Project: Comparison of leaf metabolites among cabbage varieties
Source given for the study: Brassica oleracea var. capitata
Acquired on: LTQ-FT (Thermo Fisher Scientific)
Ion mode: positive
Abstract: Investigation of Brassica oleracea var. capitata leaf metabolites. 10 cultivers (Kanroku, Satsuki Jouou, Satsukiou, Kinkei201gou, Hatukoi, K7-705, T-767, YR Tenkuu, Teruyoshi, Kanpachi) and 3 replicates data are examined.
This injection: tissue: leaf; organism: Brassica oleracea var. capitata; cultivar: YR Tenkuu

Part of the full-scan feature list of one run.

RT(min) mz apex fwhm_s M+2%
10.90 1147.755 1.0e4 41 -
10.94 308.000 1.2e4 25 -
10.94 469.347 5.3e3 24 -
10.97 1124.679 1.1e4 34 -
11.00 391.284 1.2e4 76 -
11.00 810.453 4.9e3 40 -
11.04 224.185 1.2e4 40 -
11.04 207.159 8.2e3 30 -
11.04 811.440 5.4e3 11 -
11.04 469.339 5.3e3 44 -
11.09 812.418 9.7e3 39 -
11.09 612.289 4.0e3 9 -
11.12 379.029 7.8e3 86 -
11.16 469.353 3.6e4 36 -
11.16 811.376 1.5e4 106 -
11.16 381.035 1.4e4 13 -
11.16 1139.651 1.1e4 13 -
11.16 755.063 5.7e3 11 -
11.23 266.232 3.1e4 58 -
11.23 613.158 2.5e4 17 -
11.23 307.081 1.5e4 15 -
11.23 498.196 9.7e3 13 -
11.23 540.928 5.9e3 8 -
11.26 334.149 1.6e4 11 -
11.26 307.077 9.3e3 24 -
11.26 294.263 8.3e3 17 -
11.34 540.946 3.0e4 50 -
11.34 195.087 1.1e4 36 -
11.37 249.206 1.9e4 32 -
11.37 609.234 6.1e3 21 -
11.41 1121.731 6.9e3 22 -
11.41 540.593 5.2e3 22 -
11.44 540.612 3.8e4 44 -
11.44 236.184 2.7e4 31 -
11.44 551.351 1.6e4 24 -
11.44 182.081 1.5e4 48 -
11.48 541.280 1.6e4 15 -
11.53 173.128 3.0e4 7 -
11.53 1102.623 7.5e3 146 -
11.57 182.081 2.0e4 11 -
11.63 379.038 3.7e4 30 -
11.63 223.107 1.7e4 25 -
11.63 818.913 1.5e4 17 -
11.63 755.062 1.0e4 33 -
11.63 376.020 5.2e3 13 -
11.66 182.081 2.3e4 16 -
11.66 378.039 2.3e4 33 -
11.66 1119.647 1.1e4 32 -
11.66 610.296 1.1e4 10 -
11.70 263.142 2.3e4 10 -
11.70 173.126 1.8e4 17 -
11.73 818.411 1.1e4 56 -
11.73 198.185 1.1e4 22 -
11.73 268.061 9.6e3 37 -
11.77 381.035 1.5e4 39 -
11.81 753.065 1.3e4 28 -
11.81 149.074 1.1e4 10 -
11.81 207.159 7.4e3 15 -
11.84 235.184 8.6e3 21 -
11.87 376.046 9.4e3 18 -
11.87 1139.652 8.7e3 11 -
11.91 470.356 1.4e4 11 -
11.91 143.117 8.9e3 13 -
11.94 1146.751 1.6e4 9 -
11.94 224.185 9.8e3 9 -
11.99 379.038 3.9e4 25 -
12.03 610.273 1.9e4 68 -
12.06 223.523 2.1e4 24 -
12.06 380.022 1.4e4 16 -
12.08 811.402 3.1e4 14 -
12.08 132.101 2.7e4 15 -
12.08 132.101 1.9e4 18 -
12.08 303.228 1.8e4 18 -
12.11 173.130 2.3e4 7 -
12.14 1233.792 4.0e4 13 -
12.17 236.183 2.8e4 11 -
12.21 313.115 3.9e4 8 -
12.21 182.079 3.4e4 9 -
12.21 297.039 3.1e4 8 -
12.21 223.104 2.1e4 9 -
12.24 266.232 2.5e4 13 -
12.24 182.080 2.5e4 9 -
12.27 1139.649 1.3e4 7 -
12.30 379.038 4.1e4 15 -
12.30 319.150 2.2e4 13 -
12.30 380.037 9.6e3 9 -
12.36 612.208 3.0e4 14 -
12.36 378.039 2.2e4 30 -
12.39 469.353 3.0e4 12 -
12.39 381.035 1.2e4 21 -
12.39 1118.640 7.7e3 17 -
12.44 610.210 2.7e4 12 -
12.44 270.154 1.4e4 9 -
12.47 1495.780 2.7e4 20 -
12.47 236.183 2.2e4 18 -
12.50 253.128 3.0e4 15 -
12.50 338.253 1.8e4 16 -
12.50 610.296 1.4e4 28 -
12.50 308.000 1.0e4 33 -
12.53 384.228 4.1e4 13 -
12.53 379.038 3.6e4 15 -
12.53 810.952 1.4e4 16 -
12.55 223.526 1.9e4 15 -
12.55 249.206 1.5e4 28 -
12.61 612.208 2.2e4 43 -
12.69 470.356 1.7e4 31 -
12.72 195.087 1.1e4 17 -
12.72 268.061 1.0e4 12 -
12.76 298.185 2.0e4 8 -
12.76 1139.651 1.6e4 30 -
12.76 198.185 1.1e4 19 -
12.79 253.124 2.9e4 8 -
12.79 1146.752 2.8e4 63 -
12.79 274.006 1.1e4 23 -
12.79 224.185 9.3e3 21 -
12.82 235.173 3.3e3 15 -
12.85 249.206 1.5e4 13 -
12.85 391.284 1.2e4 15 -
12.85 143.117 5.9e3 30 -
12.90 206.102 1.4e4 9 -
12.93 342.139 1.9e4 13 -
12.93 796.271 1.4e4 13 -
12.97 249.206 1.5e4 11 -
12.97 798.248 7.0e3 11 -
12.97 324.206 7.0e3 15 -
12.97 222.037 5.9e3 31 -
13.00 1101.736 5.8e3 23 -
13.04 224.011 1.1e4 34 -
13.04 540.605 8.4e3 11 -
13.07 143.118 8.3e3 31 -
13.12 266.228 5.6e3 34 -
13.16 224.185 8.6e3 14 -
13.19 249.206 1.7e4 8 -
13.19 274.006 1.1e4 16 -
13.19 324.207 9.1e3 27 -
13.23 236.184 2.6e4 25 -
13.23 308.269 1.1e4 40 -
13.23 224.011 8.3e3 42 -
13.23 812.416 7.4e3 38 -
13.23 207.158 5.0e3 12 -
13.23 611.259 4.3e3 34 -
13.26 294.253 3.5e3 19 -
13.30 198.185 7.9e3 12 -
13.30 1148.757 6.7e3 36 -
13.35 489.159 2.0e4 9 -
13.35 249.206 1.6e4 19 -
13.39 392.287 5.6e3 29 -
13.42 268.061 1.1e4 33 -
13.49 308.269 1.4e4 26 -
13.49 294.263 1.1e4 25 -
13.49 198.185 7.3e3 9 -
13.53 266.232 3.0e4 55 -
13.53 224.185 1.3e4 23 -
13.53 810.952 6.0e3 37 -
13.53 377.046 4.0e3 19 -
13.58 506.186 1.6e4 11 -
13.58 471.149 1.5e4 13 -
13.58 309.997 7.9e3 45 -
13.58 1101.735 5.2e3 17 -
13.58 609.233 4.1e3 33 -
13.61 274.006 1.3e4 15 -
13.61 495.113 1.0e4 31 -
13.61 469.348 1.0e4 30 -
13.61 207.159 8.4e3 17 -
13.61 611.214 5.7e3 18 -
13.64 381.035 1.6e4 51 -
13.64 173.128 7.7e3 64 -
13.64 172.133 5.4e3 24 -
13.68 540.946 3.9e4 66 -
13.68 470.356 2.3e4 78 -
13.68 489.160 2.0e4 21 -
13.71 644.266 2.7e4 9 -
13.71 641.270 1.1e4 77 -
13.71 268.061 1.0e4 13 -
13.71 726.359 9.4e3 11 -
13.71 308.000 8.9e3 13 -
13.71 540.604 7.6e3 15 -
13.71 236.176 4.4e3 33 -
13.74 337.160 1.4e4 15 -
13.74 369.129 9.0e3 11 -
13.79 198.185 9.1e3 17 -
13.79 379.045 4.4e3 44 -
13.82 320.134 2.5e4 19 -
13.82 328.159 2.2e4 9 -
13.82 195.088 1.1e4 34 -
13.82 811.901 7.7e3 46 -
13.82 267.236 4.4e3 24 -
13.86 551.853 1.4e4 71 -
13.86 274.006 1.0e4 35 -
13.86 1148.758 9.8e3 13 -
13.89 541.280 1.3e4 71 -
13.89 143.118 6.1e3 39 -
13.92 508.148 4.2e4 9 -
13.92 328.087 1.2e4 28 -
13.96 308.269 8.9e3 28 -
13.96 469.339 8.0e3 55 -
13.96 609.236 5.6e3 17 -
14.01 382.029 1.3e4 22 -
14.01 610.294 1.0e4 24 -
14.08 380.039 1.1e4 13 -
14.08 198.185 1.1e4 21 -
14.08 1119.648 7.5e3 74 -
14.11 469.353 4.0e4 20 -
14.11 226.071 2.2e4 13 -
14.11 381.035 1.9e4 30 -
14.11 274.006 1.1e4 29 -
14.11 308.000 8.9e3 10 -
14.14 610.273 1.6e4 137 -
14.14 442.097 1.6e4 6 -
14.14 519.170 1.3e4 30 -
14.14 199.029 7.0e3 29 -
14.17 267.097 2.1e4 15 -
14.17 610.305 7.0e3 80 -
14.17 657.263 6.5e3 28 -
14.17 171.076 5.1e3 17 -
14.22 328.088 4.0e4 11 -
14.22 310.077 2.1e4 11 -
14.22 249.206 1.6e4 28 -
14.22 267.236 7.0e3 29 -
14.26 224.185 1.2e4 15 -
14.26 195.088 1.1e4 15 -
14.26 611.262 5.6e3 29 -
14.29 337.160 3.2e4 8 -
14.29 1104.704 7.9e3 30 -
14.32 320.134 3.5e4 19 -
14.32 365.191 1.5e4 13 -
14.32 539.625 1.0e4 17 -
14.32 269.814 9.2e3 13 -
14.32 215.850 8.0e3 15 -
14.35 266.232 3.9e4 53 -
14.35 522.181 3.4e4 8 -
14.35 551.351 2.6e4 86 -
14.35 224.185 1.4e4 16 -
14.35 607.264 7.4e3 25 -
14.38 236.184 4.2e4 58 -
14.38 337.160 3.8e4 11 -
14.38 412.196 1.8e4 11 -
14.38 249.206 1.6e4 42 -
14.38 359.747 1.0e4 30 -
14.38 224.012 9.4e3 42 -
14.42 482.087 2.3e4 9 -
14.47 391.284 1.1e4 108 -
14.47 308.000 8.1e3 21 -
14.50 541.280 1.3e4 38 -
14.53 654.238 4.1e4 14 -
14.53 324.207 8.7e3 12 -
14.53 268.061 8.1e3 14 -
14.56 207.109 3.0e4 10 -
14.56 485.212 2.4e4 10 -
14.56 195.087 1.1e4 19 -
14.62 378.026 4.4e4 227 -
14.62 1495.780 3.0e4 7 -
14.62 167.089 3.0e4 7 -
14.62 630.116 2.1e4 10 -
14.62 1102.621 1.5e4 19 -
14.67 576.131 2.2e4 14 -
14.67 208.113 1.8e4 15 -
14.70 308.133 3.5e4 5 -
14.70 684.249 3.0e4 12 -
14.70 414.284 2.8e4 12 -
14.70 382.029 1.6e4 37 -
14.70 223.524 1.5e4 24 -
14.73 610.211 2.2e4 13 -
14.76 660.113 3.8e4 11 -
14.78 519.170 2.2e4 10 -
14.81 224.185 1.3e4 10 -
14.84 316.084 3.3e4 11 -
14.84 499.116 3.3e4 10 -
14.89 465.063 4.1e4 10 -
14.89 385.102 3.1e4 12 -
14.89 482.075 2.9e4 12 -
14.89 385.096 2.4e4 12 -
14.89 560.009 2.0e4 10 -
14.89 1073.335 1.6e4 8 -
14.89 382.029 1.5e4 30 -
14.89 482.097 1.5e4 8 -
14.89 1042.942 1.3e4 12 -
14.89 429.127 8.7e3 10 -
14.92 811.901 6.3e3 17 -
14.95 319.140 1.2e4 8 -
14.95 294.264 1.2e4 19 -
14.98 541.281 1.5e4 20 -
15.01 469.339 5.3e3 12 -
15.04 442.201 1.5e4 10 -
15.04 442.194 1.4e4 10 -
15.04 224.185 1.2e4 15 -
15.04 266.228 6.6e3 34 -
15.07 493.117 7.9e3 55 -
15.12 641.270 1.3e4 48 -
15.12 220.115 1.2e4 10 -
15.12 308.000 9.6e3 32 -
15.15 469.353 4.1e4 32 -
15.15 1101.736 7.0e3 18 -
15.18 376.021 4.3e3 25 -
15.21 266.232 3.7e4 40 -
15.21 746.234 1.6e4 9 -
15.21 249.206 1.4e4 12 -
15.24 354.076 2.2e4 13 -
15.24 354.070 1.6e4 14 -
15.24 1123.604 4.9e3 12 -
15.27 318.154 2.9e4 7 -
15.27 195.087 1.2e4 21 -
15.27 609.235 9.5e3 24 -
15.30 198.185 1.3e4 39 -
15.30 324.207 1.2e4 29 -
15.30 269.814 1.2e4 12 -
15.30 269.810 8.7e3 18 -
15.30 540.604 5.7e3 24 -
15.34 249.206 1.8e4 19 -
15.34 539.622 1.3e4 29 -
15.34 207.159 5.6e3 12 -
15.38 1139.651 1.4e4 127 -
15.38 308.000 1.0e4 61 -
15.38 811.438 7.3e3 14 -
15.41 811.400 2.1e4 51 -
15.44 346.095 4.3e4 9 -
15.44 143.118 7.6e3 44 -
15.47 266.232 3.7e4 51 -
15.47 566.207 3.2e4 8 -
15.47 381.035 2.3e4 27 -
15.47 224.185 1.5e4 16 -
15.47 810.954 6.3e3 32 -
15.50 294.264 1.0e4 26 -
15.50 611.276 4.9e3 23 -
15.54 195.087 1.1e4 25 -
15.54 469.339 6.9e3 36 -
15.54 1101.766 5.5e3 29 -
15.54 611.214 4.3e3 17 -
15.59 158.081 1.3e4 18 -
15.59 612.289 7.6e3 52 -
15.62 812.417 1.6e4 63 -
15.62 198.185 1.4e4 13 -
15.62 609.226 7.2e3 17 -
15.62 224.011 6.8e3 13 -
15.62 282.278 4.7e3 16 -
15.65 249.206 1.4e4 13 -
15.68 539.631 1.1e4 36 -
15.68 269.810 8.5e3 15 -
15.72 539.614 1.0e4 15 -
15.72 294.263 7.8e3 13 -
15.72 158.081 4.3e3 16 -
15.75 810.899 4.2e4 236 -
15.80 541.281 1.6e4 69 -
15.80 536.196 1.5e4 13 -
15.83 249.206 1.8e4 29 -
15.83 495.113 7.0e3 23 -
15.86 224.185 1.4e4 25 -
15.90 469.353 4.2e4 87 -
15.90 1120.727 3.1e4 135 -
15.90 256.174 2.1e4 8 -
15.90 1104.699 7.9e3 19 -
15.93 540.622 7.1e3 16 -
15.93 642.274 6.3e3 15 -
15.96 284.206 3.5e4 8 -
15.96 381.035 2.1e4 12 -
15.96 256.171 9.2e3 11 -
15.99 1148.759 9.1e3 15 -
16.04 198.185 1.2e4 50 -
16.04 1121.729 1.0e4 74 -
16.07 359.749 1.1e4 69 -
16.11 392.148 1.5e4 8 -
16.11 359.742 8.9e3 16 -
16.11 609.234 5.6e3 38 -
16.11 235.173 5.2e3 27 -
16.11 469.347 5.0e3 19 -
16.14 269.811 9.9e3 38 -
16.17 309.997 1.2e4 69 -
16.20 810.874 3.3e4 409 -
16.20 382.029 1.7e4 44 -
16.20 249.206 1.6e4 18 -
16.20 377.032 1.1e4 157 -
16.25 342.175 2.7e4 9 -
16.25 1146.752 2.5e4 96 -
16.25 381.035 2.5e4 21 -
16.25 224.185 1.7e4 13 -
16.25 818.913 1.6e4 84 -
16.25 811.439 8.2e3 46 -
16.29 359.752 1.1e4 48 -
16.29 199.029 1.0e4 79 -
16.29 377.048 4.1e3 25 -
16.32 267.236 4.6e3 13 -
16.35 551.351 2.4e4 74 -
16.35 380.036 1.2e4 16 -
16.35 834.407 8.9e3 35 -
16.35 810.955 8.2e3 29 -
16.35 252.217 6.3e3 21 -
16.35 611.263 6.3e3 22 -
16.35 609.080 4.2e3 15 -
16.38 811.400 2.0e4 36 -
16.38 611.276 5.8e3 31 -
16.41 810.373 3.9e4 307 -
16.44 381.035 2.0e4 10 -
16.44 224.185 1.5e4 22 -
16.44 195.087 1.2e4 14 -
16.49 448.193 3.6e4 8 -
16.49 382.029 1.6e4 14 -
16.49 810.452 7.6e3 85 -
16.52 249.206 1.6e4 19 -
16.52 143.118 9.8e3 37 -
16.55 199.029 9.6e3 33 -
